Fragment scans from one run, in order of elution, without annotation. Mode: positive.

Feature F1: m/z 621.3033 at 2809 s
mz <- c(565.3747, 433.1896, 509.2758, 335.1559, 271.2434, 279.1040, 241.2290, 434.1797, 351.2669, 603.4402, 377.1269, 215.1052, 185.1053, 223.0139)
int <- c(100, 59, 33, 18, 18, 13, 11, 8, 7, 6, 5, 5, 4, 3)

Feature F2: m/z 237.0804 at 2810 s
mz <- c(116.9667, 195.0336, 134.9770, 152.9873)
int <- c(100, 83, 11, 3)

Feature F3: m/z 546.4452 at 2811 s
mz <- c(100.1109, 121.0632, 133.0838, 247.2019, 291.2274, 165.0883, 147.0782)
int <- c(100, 13, 11, 10, 7, 6, 4)

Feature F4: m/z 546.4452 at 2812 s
mz <- c(529.4758, 528.7415, 375.6903, 533.1395, 360.4450, 542.0756, 425.2891, 530.1342, 487.3806, 329.2311, 207.8006, 397.2215, 486.2540, 533.7950, 358.2707, 489.8580, 461.7925, 399.1798, 367.7870, 280.1798, 302.2629, 299.2771, 537.5015, 510.8650, 401.1313, 441.3127)
int <- c(100, 45, 25, 23, 17, 17, 16, 13, 13, 11, 11, 11, 10, 9, 9, 8, 8, 7, 7, 7, 7, 6, 6, 6, 5, 4)

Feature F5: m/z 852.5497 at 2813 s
mz <- c(793.6432, 792.3806, 834.7338, 754.6910, 765.5364, 706.6025, 711.7324, 833.7439, 823.5444, 634.5601, 835.5737, 697.1956, 449.2943, 700.5361, 757.5323, 549.3444, 836.5348, 550.3848, 817.3926, 688.4976, 667.4845, 554.4277, 615.7665, 612.2888, 574.5566, 839.4454, 506.4269, 825.4382)
int <- c(100, 34, 29, 20, 17, 10, 10, 10, 10, 8, 6, 6, 6, 6, 5, 5, 5, 5, 5, 5, 4, 4, 4, 4, 4, 4, 4, 4)

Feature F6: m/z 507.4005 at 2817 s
mz <- c(489.2452, 253.0717, 447.3271, 490.1379, 409.3048, 251.1778, 487.7993, 311.0352, 463.3981, 327.1817, 419.1021, 433.3880, 321.3907, 264.2664, 319.3524, 284.1139, 393.2529, 421.9402, 312.9962, 465.3532, 457.2948, 211.0851, 395.1122, 240.8415, 405.4624, 454.7211, 320.1781, 355.3009)
int <- c(100, 34, 27, 26, 24, 15, 15, 13, 11, 11, 11, 10, 9, 9, 9, 8, 7, 7, 6, 6, 6, 5, 5, 4, 4, 4, 4, 3)

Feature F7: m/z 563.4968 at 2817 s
mz <- c(563.4957, 95.0845, 109.0999, 121.0997, 135.1151, 123.1154, 97.1001, 251.2338, 111.1156, 149.1306, 137.1307, 239.2333, 391.4079, 151.1461, 233.2232, 93.0688, 107.0843, 163.1462, 409.4202, 282.9724, 125.1312, 165.1611, 139.1102, 265.2500, 264.9595, 238.9815, 153.1258, 237.2188)
int <- c(100, 45, 32, 25, 22, 20, 19, 17, 11, 10, 9, 9, 8, 7, 7, 7, 6, 4, 4, 3, 3, 3, 3, 2, 2, 2, 2, 2)

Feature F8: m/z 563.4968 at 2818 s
mz <- c(545.4406, 251.2021, 239.2468, 423.0287, 489.4614, 265.1227, 237.2053, 233.2688, 503.4099, 339.2744, 546.5651, 409.4809, 554.6185, 225.1881, 505.3830, 137.0858, 252.2379, 151.1104, 321.2915, 135.1199, 313.2583, 518.3611, 520.4144, 369.2001, 219.1296, 504.3910, 459.2574, 123.1292)
int <- c(100, 88, 37, 23, 20, 19, 19, 16, 12, 12, 11, 11, 10, 8, 8, 7, 7, 6, 6, 6, 6, 6, 6, 5, 5, 5, 5, 5)

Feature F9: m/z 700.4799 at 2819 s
mz <- c(146.9801, 517.4164, 641.4073, 495.4345, 700.4793, 184.0711)
int <- c(100, 79, 61, 43, 38, 27)

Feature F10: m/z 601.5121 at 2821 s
mz <- c(601.5114, 95.0845, 109.1000, 121.0997, 93.0689, 135.1152, 123.1154, 97.1002, 107.0844, 163.1462, 149.1307, 265.2494, 137.1309, 133.0996, 263.2335, 161.1304, 119.0843, 111.1157, 147.1151, 91.0533, 339.2845, 239.2341, 289.2493, 105.0687, 175.1460, 151.1466, 245.2230, 165.1619)
int <- c(100, 66, 41, 33, 25, 24, 23, 19, 19, 13, 13, 13, 10, 9, 9, 8, 7, 7, 7, 7, 7, 6, 6, 6, 5, 5, 5, 4)

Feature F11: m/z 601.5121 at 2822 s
mz <- c(339.3799, 345.2570, 319.2529, 265.2805, 263.2587, 527.5716, 289.3158, 245.2311, 163.1836, 239.2457, 161.1481, 545.5959, 247.2107, 583.5677, 177.1461, 175.1825, 321.3700, 313.3698, 135.1338, 327.2640, 509.5728, 145.1081, 133.1035, 149.1268, 271.2478, 189.1439, 393.4568, 217.2524)
int <- c(100, 80, 66, 60, 47, 44, 30, 29, 24, 24, 20, 17, 17, 14, 13, 13, 13, 13, 12, 12, 12, 12, 11, 11, 10, 10, 8, 8)

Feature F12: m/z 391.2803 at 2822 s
mz <- c(279.1883, 303.2359, 195.2274, 373.4482, 335.3086, 321.3413, 217.0933, 113.1400, 289.3481, 341.9646, 260.7086, 374.1136)
int <- c(100, 53, 51, 40, 36, 30, 29, 25, 19, 19, 19, 13)

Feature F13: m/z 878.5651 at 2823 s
mz <- c(819.8071, 793.5280, 791.5123, 860.5190, 822.7419, 872.3262, 737.2234, 615.9869, 679.4354, 371.2703, 184.0636, 643.2975, 215.1384, 862.1189, 709.7676, 618.7052, 833.0975, 601.4291, 724.7917, 546.1329, 547.1488, 467.2880, 407.4823, 302.9430, 706.6650, 595.6464, 605.5397, 805.4347)
int <- c(100, 52, 39, 39, 29, 16, 16, 14, 14, 13, 12, 12, 12, 11, 11, 10, 10, 9, 9, 8, 8, 8, 7, 7, 7, 7, 6, 6)

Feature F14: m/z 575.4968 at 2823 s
mz <- c(575.4958, 95.0845, 109.0999, 121.0997, 135.1151, 123.1154, 97.1001, 93.0689, 149.1306, 137.1307, 107.0842, 111.1156, 265.2493, 219.2077, 313.2697, 237.2186, 163.1459, 151.1461, 247.2385, 263.2329, 239.2343, 133.0992, 161.1305, 139.1100, 125.0946, 147.1149, 97.0635, 153.1254)
int <- c(100, 92, 59, 55, 46, 38, 33, 20, 19, 19, 18, 14, 13, 11, 11, 10, 10, 9, 8, 8, 8, 7, 7, 7, 7, 7, 5, 5)

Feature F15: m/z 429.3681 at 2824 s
mz <- c(165.0891, 429.3677, 163.1099, 205.1199, 191.1043, 177.0889, 219.1354, 149.0944, 175.1098, 233.1508, 98.9832, 401.3373, 201.1250, 247.1665, 303.2285, 275.1976, 95.0846, 289.2129)
int <- c(100, 25, 18, 15, 12, 11, 10, 8, 6, 6, 6, 4, 4, 4, 4, 4, 3, 3)

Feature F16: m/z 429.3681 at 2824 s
mz <- c(165.0176, 411.3504, 401.3145, 205.0283, 163.0359, 318.8581, 219.1264, 175.1311, 191.0465, 177.0027, 373.2772, 303.1871, 317.2542, 149.0544, 201.0603, 359.2747, 233.1490, 275.2528, 261.2175, 345.2130, 289.2592, 203.0720, 331.3186, 179.0800, 215.1116, 247.1229, 189.1251)
int <- c(100, 39, 34, 26, 21, 19, 10, 7, 6, 6, 6, 6, 6, 6, 5, 4, 4, 4, 4, 4, 4, 4, 4, 3, 3, 3, 3)

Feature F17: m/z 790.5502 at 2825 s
mz <- c(184.0817, 772.5338, 605.6966, 731.5300, 496.5935, 591.1823, 746.0114, 649.5488, 701.4435, 522.4594, 622.2760, 754.9384, 682.3557, 607.3467, 185.1155, 518.6705, 758.7958, 523.4421, 505.4961, 186.1579, 747.8226, 225.2304, 310.1683, 577.7180, 687.3643, 243.1562, 472.4655, 653.5531)
int <- c(100, 77, 66, 25, 21, 19, 19, 17, 16, 12, 12, 12, 12, 11, 9, 9, 9, 8, 8, 7, 7, 7, 7, 6, 6, 6, 6, 6)

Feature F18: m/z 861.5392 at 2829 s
mz <- c(844.6832, 803.6447, 700.5291, 775.5582, 724.6072, 602.6988, 558.5686, 633.4821, 679.4984, 742.0360, 677.6857, 802.7191, 184.0397, 574.5450, 589.5989, 538.4991, 836.3108, 827.7625, 777.5691, 406.2798, 588.4634, 523.2469, 482.2840, 475.2791, 801.2238, 845.7087, 641.5118, 806.3906)
int <- c(100, 46, 46, 44, 43, 31, 27, 26, 24, 20, 19, 19, 18, 17, 17, 16, 15, 14, 14, 14, 13, 13, 12, 11, 11, 10, 10, 10)

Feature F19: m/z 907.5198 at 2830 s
mz <- c(647.5513, 282.9622, 625.4866, 665.5877)
int <- c(100, 19, 10, 5)

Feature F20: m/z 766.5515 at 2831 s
mz <- c(625.5885, 748.5903, 749.5883, 184.0289, 707.5950, 341.2634, 624.9802, 267.2649, 708.5841, 388.3456)
int <- c(100, 24, 23, 18, 13, 12, 8, 4, 4, 4)

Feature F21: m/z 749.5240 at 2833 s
mz <- c(691.4902, 184.0740, 339.2897, 567.6117, 515.5205, 731.6331, 496.5089, 693.5328, 732.7164, 689.5674, 652.5258, 692.5773, 625.4015, 678.2827, 624.6011, 713.5715, 533.6061, 537.5020, 707.6692, 690.5533, 604.5079, 341.2152, 358.1935, 267.2745, 730.5632, 720.4055, 448.9614, 685.4800)
int <- c(100, 43, 36, 31, 30, 28, 23, 23, 22, 17, 17, 17, 16, 15, 15, 14, 14, 13, 12, 12, 12, 11, 11, 11, 10, 10, 8, 8)

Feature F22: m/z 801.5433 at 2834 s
mz <- c(742.6228, 184.0837, 219.1437, 783.7040, 743.6113, 560.3579, 784.6423, 518.3340, 615.8994, 741.4762, 607.4664, 727.6127, 482.8824, 643.6300, 759.3086, 605.8024, 663.9843, 184.9482, 680.5343, 569.0486, 620.5197, 718.9924)
int <- c(100, 95, 94, 84, 40, 39, 28, 27, 21, 19, 19, 18, 14, 12, 12, 11, 11, 10, 9, 8, 6, 5)

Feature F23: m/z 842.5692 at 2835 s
mz <- c(489.1658, 184.0603, 810.5936, 501.9975, 643.4529, 699.2877, 500.7028, 783.6189, 824.6122, 757.6890, 755.8601, 208.0639, 479.2640, 420.2877, 762.9337, 487.4114, 283.1664, 628.3845, 521.2341, 748.4183, 485.9897, 697.4299, 198.9944, 493.4975, 675.2307, 680.6475, 218.2162, 634.5162)
int <- c(100, 98, 87, 82, 77, 77, 73, 71, 62, 56, 54, 53, 48, 48, 47, 46, 45, 42, 39, 38, 37, 36, 36, 35, 35, 34, 29, 29)

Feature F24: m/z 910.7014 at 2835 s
mz <- c(650.5660, 649.6129, 648.5814, 892.9563, 282.9017, 628.5167, 285.0434, 893.6798, 646.9677, 806.8645, 284.0263, 626.1768, 781.9730, 627.6299, 667.6373, 878.5502, 345.0626, 669.5745, 317.3263, 850.7205, 611.6261, 509.2495, 550.4192, 771.5260, 285.9429, 651.3839, 866.7141, 525.1863)
int <- c(100, 56, 51, 37, 36, 26, 16, 12, 12, 10, 10, 9, 8, 8, 8, 8, 8, 7, 7, 7, 7, 7, 7, 7, 7, 7, 6, 6)

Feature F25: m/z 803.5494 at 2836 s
mz <- c(785.6891, 184.0974, 702.6597, 222.0186, 744.4625, 618.7031, 705.5435, 743.5844, 519.4040, 717.6071, 698.4834, 219.1829, 757.4366, 566.6282, 185.0758, 548.7975, 715.3409, 619.7446, 530.2151, 651.5371, 547.2415, 661.5615, 783.8060, 562.3320, 703.3956, 543.6659, 639.3082, 620.6097)
int <- c(100, 62, 60, 27, 22, 21, 20, 19, 14, 11, 10, 9, 9, 9, 8, 8, 8, 8, 8, 7, 7, 7, 7, 7, 6, 5, 5, 5)

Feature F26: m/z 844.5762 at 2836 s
mz <- c(184.0708, 264.2651, 255.2281, 282.2756, 185.0751, 120.9536, 587.2889, 230.2389, 123.1263, 348.8285, 405.7855, 458.1633, 331.7425)
int <- c(100, 42, 8, 5, 4, 3, 3, 3, 3, 3, 3, 3, 3)

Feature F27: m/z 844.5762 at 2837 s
mz <- c(659.6967, 826.6019, 520.5618, 264.3027, 788.4562, 724.6763, 184.0820, 645.5620, 786.4762, 255.2522, 327.1953, 627.4757, 562.3473, 757.4580, 785.6021, 759.7219, 784.4615, 625.8633, 700.8151, 513.2421, 556.4187, 769.6667, 743.6965, 464.4149, 731.4675, 787.6146, 584.7582, 315.2051)
int <- c(100, 39, 31, 28, 27, 24, 19, 16, 15, 14, 13, 8, 8, 8, 8, 7, 7, 6, 6, 5, 5, 5, 5, 5, 5, 5, 4, 4)

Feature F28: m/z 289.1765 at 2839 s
mz <- c(271.2849, 106.1304, 228.2865, 247.1461, 139.0070, 229.2435, 227.1255, 151.2002, 272.3083, 193.1468, 253.2865, 177.1015, 97.1004, 179.1401, 219.1042, 160.9679, 233.2600, 125.0956, 243.2395, 201.8307, 261.1951)
int <- c(100, 33, 33, 19, 17, 14, 14, 13, 12, 12, 10, 9, 9, 8, 7, 7, 6, 6, 4, 4, 3)

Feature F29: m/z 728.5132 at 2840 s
mz <- c(184.1468, 669.5168, 687.4509, 668.5214, 630.6226, 670.7179, 685.5565, 498.3498, 709.4514, 538.2782, 495.4323, 701.2124, 494.5927, 185.1239, 445.0155, 247.2524, 610.3583, 707.0752, 667.6334, 470.1963, 541.5872, 392.2471, 700.5356, 624.6733, 517.7833, 645.9879)
int <- c(100, 28, 28, 24, 19, 17, 15, 13, 13, 13, 12, 10, 10, 9, 9, 9, 9, 9, 8, 8, 7, 7, 6, 6, 6, 5)

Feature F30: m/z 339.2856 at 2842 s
mz <- c(265.2657, 247.3055, 121.1492, 135.1507, 321.1965, 149.0886, 177.1800, 109.1270, 191.1766, 285.2626, 95.1301, 151.1247, 123.0914, 153.1209, 111.1422, 227.1766, 79.1071, 266.1302, 205.2409, 188.1445, 263.1738, 195.1864)
int <- c(100, 45, 27, 22, 19, 16, 15, 12, 10, 10, 9, 8, 7, 7, 6, 6, 6, 6, 4, 4, 4, 3)

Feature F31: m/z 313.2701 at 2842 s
mz <- c(257.2306, 239.2258, 109.1040, 179.2228, 97.1103, 137.0398, 123.0693, 221.2391, 267.1786, 240.2374, 255.2499, 165.1533, 295.7539, 281.1700, 151.0618)
int <- c(100, 91, 15, 11, 10, 9, 8, 8, 7, 7, 5, 4, 4, 3, 3)

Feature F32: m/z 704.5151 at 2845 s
mz <- c(183.9988, 185.0670)
int <- c(100, 24)

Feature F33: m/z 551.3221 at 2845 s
mz <- c(439.1977, 383.1365, 495.2600, 327.0741)
int <- c(100, 30, 14, 3)

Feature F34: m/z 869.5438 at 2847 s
mz <- c(609.6697, 851.7932, 604.6954, 627.6378, 694.7030, 662.7205, 655.6183, 780.6456, 724.7390, 367.3641, 852.4635, 608.4091, 443.1429, 652.1827, 539.2388, 491.2132, 369.3566, 826.7228, 527.4493, 358.7865, 559.4073, 649.4821, 811.6074, 808.7766)
int <- c(100, 10, 8, 6, 6, 5, 5, 5, 5, 4, 4, 4, 4, 4, 3, 3, 3, 3, 3, 3, 3, 3, 3, 3)

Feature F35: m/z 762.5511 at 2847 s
mz <- c(184.0710, 603.5266, 339.2851, 621.5369, 265.2493, 185.0745, 247.2388, 135.1153, 95.0845, 121.0997, 109.0999)
int <- c(100, 29, 28, 25, 12, 6, 5, 4, 4, 4, 3)

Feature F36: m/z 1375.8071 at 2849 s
mz <- c(1315.9977, 1348.5790, 1357.8567, 1173.4474, 1179.5708, 945.9865, 1329.8650, 992.0598, 499.1907, 1119.4305, 1288.2295, 1268.4886, 866.4626, 802.0417, 1245.0879)
int <- c(100, 86, 85, 80, 57, 52, 37, 36, 35, 32, 31, 24, 19, 13, 12)

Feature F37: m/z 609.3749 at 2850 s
mz <- c(155.1964, 591.3826, 263.2049, 225.2015, 409.3603, 141.0293, 147.1572, 183.0580, 553.5820, 415.4153, 573.1105, 227.1139, 151.0790, 133.0671, 367.3344, 297.3464, 135.1596, 338.1026, 159.0180, 411.7899, 312.9780, 269.1246, 234.8105)
int <- c(100, 68, 61, 58, 33, 31, 31, 31, 27, 26, 24, 23, 21, 21, 19, 16, 15, 9, 8, 8, 7, 7, 6)

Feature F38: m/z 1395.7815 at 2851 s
mz <- c(1249.8358, 1250.8346, 884.7133, 696.3003, 885.7660, 722.6534)
int <- c(100, 50, 25, 21, 8, 7)

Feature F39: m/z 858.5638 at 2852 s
mz <- c(598.5046, 184.0539, 659.4820, 283.0504, 799.6036, 697.6108, 603.3981, 841.6559, 712.3425, 576.5933, 631.3163, 283.9255, 798.3243, 840.7620, 541.7205, 616.6404, 621.0671, 575.5460, 594.9620, 436.2654, 757.5624, 718.7102, 473.2043, 819.6481, 814.6614, 720.8851, 207.9124, 839.8260)
int <- c(100, 77, 64, 61, 52, 31, 29, 29, 26, 25, 19, 17, 13, 12, 10, 10, 10, 8, 7, 6, 6, 5, 5, 5, 5, 5, 5, 5)

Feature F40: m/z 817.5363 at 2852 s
mz <- c(184.0709, 219.1716, 283.0153, 185.0746, 327.2487, 198.9720, 328.2533, 535.5039, 111.0430)
int <- c(100, 37, 17, 11, 9, 8, 7, 4, 3)

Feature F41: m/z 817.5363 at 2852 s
mz <- c(535.5774, 598.5551, 799.6588, 282.9984, 743.1454, 800.6372, 685.5997, 557.5731, 514.3597, 744.7856, 786.3678, 783.8051, 760.0481, 518.2776, 759.1372, 169.1651, 581.2943, 537.9503, 651.3558, 198.9106, 688.2992, 705.3560, 634.7102, 184.0565, 562.3203, 757.4645, 381.3466, 758.4626)
int <- c(100, 45, 27, 27, 24, 18, 14, 14, 14, 13, 13, 12, 11, 11, 10, 9, 8, 7, 7, 6, 6, 6, 6, 6, 5, 5, 5, 5)

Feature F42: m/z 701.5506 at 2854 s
mz <- c(184.0245, 185.0667, 684.6209, 643.6131, 685.5401, 524.3616)
int <- c(100, 16, 15, 6, 4, 4)

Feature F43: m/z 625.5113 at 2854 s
mz <- c(339.2852, 625.5110, 95.0845, 91.0532, 119.0842, 341.3009, 109.1000, 93.0688, 135.1151, 121.0998, 105.0687, 107.0844, 133.0997, 97.1002, 131.0841, 203.1767, 123.1154, 117.0685, 145.0994, 147.1150, 149.1307, 171.1147, 265.2493, 111.1154, 157.0988, 159.1150, 129.0688, 97.0636)
int <- c(100, 81, 73, 56, 53, 52, 46, 44, 43, 43, 39, 35, 32, 29, 28, 23, 20, 20, 17, 16, 16, 14, 14, 14, 13, 13, 12, 11)

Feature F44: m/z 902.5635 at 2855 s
mz <- c(884.6832, 882.8387, 846.6082, 756.4388, 420.1516, 867.6909, 817.4417, 642.5098, 481.3034, 520.5289, 619.4646, 718.6757, 740.5729, 300.1440, 701.7621, 283.2385, 360.2237, 658.6832, 869.8865, 564.3925, 323.8612, 226.7668, 792.3842)
int <- c(100, 53, 52, 39, 29, 23, 23, 21, 17, 17, 17, 17, 17, 17, 16, 16, 15, 14, 12, 10, 8, 7, 3)

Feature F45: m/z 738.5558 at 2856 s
mz <- c(183.9988, 603.7274, 303.3050, 265.2874, 419.3224, 475.4528, 720.7332, 420.1976, 641.8817, 680.6566, 459.4426, 211.0636, 233.1577, 221.2504, 564.5404, 360.2762, 377.4374, 719.4819, 640.4613, 468.3192, 552.2961, 529.6200, 215.2558, 457.3180, 191.2336, 257.2080, 446.2090)
int <- c(100, 47, 32, 30, 30, 29, 26, 24, 18, 15, 15, 15, 15, 15, 13, 12, 11, 11, 10, 10, 10, 8, 8, 7, 5, 5, 4)

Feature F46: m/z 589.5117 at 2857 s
mz <- c(95.0845, 121.0997, 135.1151, 589.5110, 109.0999, 97.1001, 149.1306, 111.1156, 107.0843, 123.1154, 251.2338, 93.0689, 265.2489, 137.1308, 151.1462, 163.1462, 153.1253, 233.2235, 247.2390, 165.1608, 191.1767, 111.0792, 139.1096, 177.1613, 113.0948, 99.0794, 125.1310, 167.1416)
int <- c(100, 80, 70, 69, 62, 52, 33, 28, 26, 25, 22, 22, 17, 15, 14, 13, 11, 11, 11, 6, 6, 5, 5, 5, 4, 4, 4, 3)

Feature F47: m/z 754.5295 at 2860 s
mz <- c(183.9834, 736.6801, 696.5602, 645.7016, 695.6001, 513.2224, 680.7666, 725.2004, 679.6056, 560.5598, 417.1917, 611.4513, 694.4889, 718.5583)
int <- c(100, 37, 15, 12, 11, 11, 9, 9, 8, 8, 6, 6, 6, 4)

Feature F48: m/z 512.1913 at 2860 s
mz <- c(204.0840, 138.0533, 186.0737, 168.0635, 126.0535, 366.1352, 144.0638)
int <- c(100, 71, 40, 39, 11, 10, 8)

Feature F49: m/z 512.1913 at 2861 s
mz <- c(204.0055, 366.0800, 137.9594, 167.9333, 186.0046, 350.1060)
int <- c(100, 68, 16, 16, 10, 9)

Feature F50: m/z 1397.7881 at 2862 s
mz <- c(1397.7847, 1250.7269, 1251.7294, 885.5992, 696.2227, 697.2263, 723.5481, 550.1670, 884.5966, 552.1813, 886.6018, 722.5446, 551.1704, 1249.7219, 534.1723, 553.1857, 388.1172, 406.1265, 698.2299, 724.5526, 1234.7335, 1088.6760, 535.1744, 1235.7347, 876.2860, 877.2882)
int <- c(100, 55, 32, 25, 18, 15, 13, 12, 10, 9, 8, 8, 6, 6, 5, 4, 4, 4, 4, 4, 3, 3, 3, 2, 2, 2)

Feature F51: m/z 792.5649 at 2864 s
mz <- c(184.0940, 733.6669, 437.3217, 774.5260, 651.6918, 463.3253, 749.5554, 476.4773, 608.1002, 185.0133, 609.5986, 756.7249, 691.8400, 406.6624, 435.2474, 662.2891, 433.4156, 545.4316, 404.4939, 669.4690, 694.9025, 610.6375, 467.1208, 481.4072, 707.9293, 368.2748, 670.5669, 703.1837)
int <- c(100, 54, 54, 53, 50, 31, 27, 19, 15, 15, 13, 12, 12, 10, 9, 9, 9, 8, 8, 8, 7, 7, 6, 6, 6, 6, 5, 5)

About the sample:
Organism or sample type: Homo sapiens
Acquired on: LTQ Orbitrap Velos
This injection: strain: Calu-3; method: lipidomics LC-MS/MS, positive mode, C18 column, LTQ Orbitrap Velos; time: 24 h; extract: MPLEx chloroform/methanol, organic phase (lipids); treatment: pandemic H1N1 influenza virus (Cal04); material: cultured lung cells, lipid extract
Title: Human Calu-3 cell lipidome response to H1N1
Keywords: omics, lipidomics, H7N9
MassIVE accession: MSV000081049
